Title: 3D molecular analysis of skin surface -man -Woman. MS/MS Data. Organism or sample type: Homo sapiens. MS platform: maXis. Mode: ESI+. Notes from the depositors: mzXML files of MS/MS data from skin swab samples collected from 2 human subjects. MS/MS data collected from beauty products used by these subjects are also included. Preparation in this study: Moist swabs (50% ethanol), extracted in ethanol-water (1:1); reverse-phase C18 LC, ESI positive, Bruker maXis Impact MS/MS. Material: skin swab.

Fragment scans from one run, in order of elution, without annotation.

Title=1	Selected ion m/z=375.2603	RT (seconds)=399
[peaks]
(337.1797, 999)
(259.1439, 931)
(342.9010, 897)
(338.2696, 847)
(244.1619, 779)
(346.1925, 779)
(325.1777, 745)
(321.7023, 728)
(111.0363, 694)
(331.1189, 643)

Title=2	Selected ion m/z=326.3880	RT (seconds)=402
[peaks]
(307.2629, 999)
(233.1463, 978)
(238.8204, 918)
(164.0189, 876)
(156.1430, 857)
(197.1551, 857)
(247.2491, 857)
(233.1980, 795)
(307.1842, 795)
(321.2487, 795)

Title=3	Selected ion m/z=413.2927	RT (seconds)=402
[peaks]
(329.1874, 999)
(411.3594, 955)
(160.1197, 610)
(333.2901, 601)
(388.2361, 575)
(369.7183, 548)
(119.0853, 539)
(329.6905, 539)
(411.2652, 530)
(276.1501, 521)

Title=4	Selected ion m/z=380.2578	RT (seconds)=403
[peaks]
(341.2186, 999)
(378.1964, 701)
(377.7400, 549)
(296.1819, 518)
(240.1139, 457)
(288.0897, 457)
(199.1245, 450)
(378.3280, 427)
(376.7464, 419)
(281.0831, 389)

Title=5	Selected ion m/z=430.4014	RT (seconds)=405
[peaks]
(311.2952, 999)
(312.2982, 360)
(177.1111, 254)
(244.1987, 241)
(400.1927, 233)
(103.0725, 229)
(354.1390, 229)
(134.0787, 224)
(324.3200, 212)
(278.2275, 207)

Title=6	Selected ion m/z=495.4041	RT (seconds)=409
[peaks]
(133.0865, 999)
(364.3196, 319)
(285.2257, 300)
(317.0357, 285)
(301.2877, 271)
(111.1075, 252)
(382.2130, 243)
(201.1037, 233)
(284.2015, 233)
(257.1770, 228)

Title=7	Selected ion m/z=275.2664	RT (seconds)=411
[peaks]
(107.0696, 999)
(108.0720, 634)
(245.1613, 580)
(147.1231, 516)
(135.1179, 473)
(215.1941, 462)
(259.1501, 440)
(202.1268, 398)
(219.1328, 398)
(248.0142, 204)

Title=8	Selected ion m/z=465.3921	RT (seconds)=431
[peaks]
(133.0811, 999)
(177.1122, 908)
(255.2296, 818)
(271.2689, 626)
(283.1748, 596)
(324.7108, 555)
(97.0999, 535)
(124.0819, 515)
(92.9197, 484)
(195.1260, 474)

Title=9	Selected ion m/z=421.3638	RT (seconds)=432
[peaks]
(239.1499, 999)
(133.0878, 987)
(241.1544, 901)
(272.1432, 731)
(175.0961, 719)
(177.1112, 707)
(391.1631, 682)
(192.1435, 585)
(299.2623, 585)
(238.8205, 560)

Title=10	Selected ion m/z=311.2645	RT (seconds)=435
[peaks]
(129.1133, 999)
(267.1203, 775)
(299.0761, 775)
(301.2000, 723)
(239.2326, 706)
(277.2755, 706)
(107.0831, 671)
(228.2824, 671)
(293.1686, 620)
(163.1482, 516)

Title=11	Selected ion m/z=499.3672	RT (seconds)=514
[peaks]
(373.2099, 999)
(496.8201, 962)
(497.3186, 594)
(496.3107, 469)
(373.7076, 396)
(336.7671, 331)
(488.3468, 299)
(496.4245, 285)
(496.8902, 285)
(362.2206, 272)

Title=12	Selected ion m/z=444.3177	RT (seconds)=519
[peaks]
(441.2577, 999)
(442.4022, 947)
(133.0877, 912)
(401.3412, 894)
(433.3072, 807)
(254.1418, 771)
(261.1729, 754)
(226.9649, 736)
(402.3426, 719)
(433.8211, 701)

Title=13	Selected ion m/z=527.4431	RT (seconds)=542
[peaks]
(525.2845, 999)
(326.9968, 359)
(523.8467, 359)
(362.9090, 352)
(321.2034, 345)
(372.8026, 338)
(331.2088, 310)
(443.1521, 310)
(348.9908, 303)
(439.1977, 296)

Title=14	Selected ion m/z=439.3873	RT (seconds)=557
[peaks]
(437.2376, 999)
(265.9633, 323)
(415.1071, 246)
(410.4168, 241)
(247.0117, 212)
(135.0690, 203)
(413.7660, 203)
(270.9883, 198)
(315.0009, 198)
(130.0397, 188)

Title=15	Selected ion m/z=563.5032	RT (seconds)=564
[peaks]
(561.4033, 999)
(255.2670, 908)
(313.3119, 888)
(362.9296, 490)
(226.9483, 483)
(135.0114, 464)
(117.0952, 424)
(113.1352, 379)
(294.9421, 379)
(540.6719, 379)

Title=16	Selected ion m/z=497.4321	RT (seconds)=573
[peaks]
(226.9532, 999)
(326.6908, 235)
(362.9245, 230)
(158.9608, 224)
(433.1955, 219)
(381.3235, 214)
(359.0294, 203)
(270.9666, 192)
(124.1067, 171)
(76.9140, 166)

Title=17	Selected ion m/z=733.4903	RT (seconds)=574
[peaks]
(270.9770, 999)
(667.7513, 526)
(719.6723, 473)
(724.1104, 442)
(730.9714, 442)
(294.9408, 419)
(690.4560, 412)
(703.4595, 412)
(731.1426, 412)
(712.0944, 396)

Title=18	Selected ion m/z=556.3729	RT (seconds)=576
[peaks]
(252.1909, 999)
(553.9278, 959)
(553.4219, 939)
(150.9718, 900)
(422.8849, 879)
(391.1410, 859)
(437.1596, 859)
(311.2933, 819)
(343.9816, 800)
(315.2773, 779)

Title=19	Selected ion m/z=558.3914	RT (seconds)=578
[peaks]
(556.3489, 999)
(556.8548, 531)
(301.1939, 453)
(203.0789, 429)
(422.9344, 390)
(150.9792, 375)
(134.0191, 367)
(275.1660, 367)
(355.9661, 359)
(226.9485, 351)

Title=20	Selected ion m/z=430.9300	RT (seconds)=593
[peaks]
(226.9509, 999)
(429.3177, 349)
(107.0669, 214)
(428.2245, 202)
(305.1686, 166)
(239.8863, 155)
(228.9480, 143)
(362.9313, 115)
(295.9977, 111)
(428.3088, 111)

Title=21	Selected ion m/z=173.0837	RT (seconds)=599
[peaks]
(160.1173, 999)
(145.0831, 779)
(109.9160, 85)
(170.9496, 85)

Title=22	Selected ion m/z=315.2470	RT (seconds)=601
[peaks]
(245.1144, 999)
(175.9216, 764)
(313.2101, 705)
(189.9623, 568)

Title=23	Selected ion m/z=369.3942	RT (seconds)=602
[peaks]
(324.3221, 999)
(325.3136, 402)
(175.9926, 301)
(324.2341, 301)
(277.2128, 291)
(346.7217, 291)
(320.9669, 280)
(341.0861, 275)
(328.6785, 264)
(357.3937, 259)

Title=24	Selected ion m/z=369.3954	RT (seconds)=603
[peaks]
(324.3240, 999)
(367.2036, 469)
(232.8944, 377)
(300.7344, 336)
(150.9815, 316)
(187.9842, 316)
(283.2699, 275)
(95.0867, 214)
(268.2604, 92)

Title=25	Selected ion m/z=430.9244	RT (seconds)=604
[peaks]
(226.9465, 999)
(429.3229, 774)
(294.9442, 548)
(428.1608, 526)
(158.9669, 462)
(429.2817, 440)
(293.9197, 430)
(228.9572, 398)
(281.1540, 376)
(226.9949, 365)

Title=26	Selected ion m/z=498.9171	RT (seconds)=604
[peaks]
(226.9534, 999)
(296.9436, 236)
(158.9613, 231)
(292.9174, 231)
(496.4070, 215)
(163.9403, 204)
(431.2219, 193)
(227.9534, 183)
(397.2262, 183)
(299.0358, 177)

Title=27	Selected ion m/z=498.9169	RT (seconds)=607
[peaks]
(226.9501, 999)
(294.9429, 343)
(497.4000, 298)
(463.2876, 273)
(158.9658, 249)
(497.3645, 239)
(184.1943, 234)
(90.9808, 224)
(384.9066, 204)
(458.9542, 199)
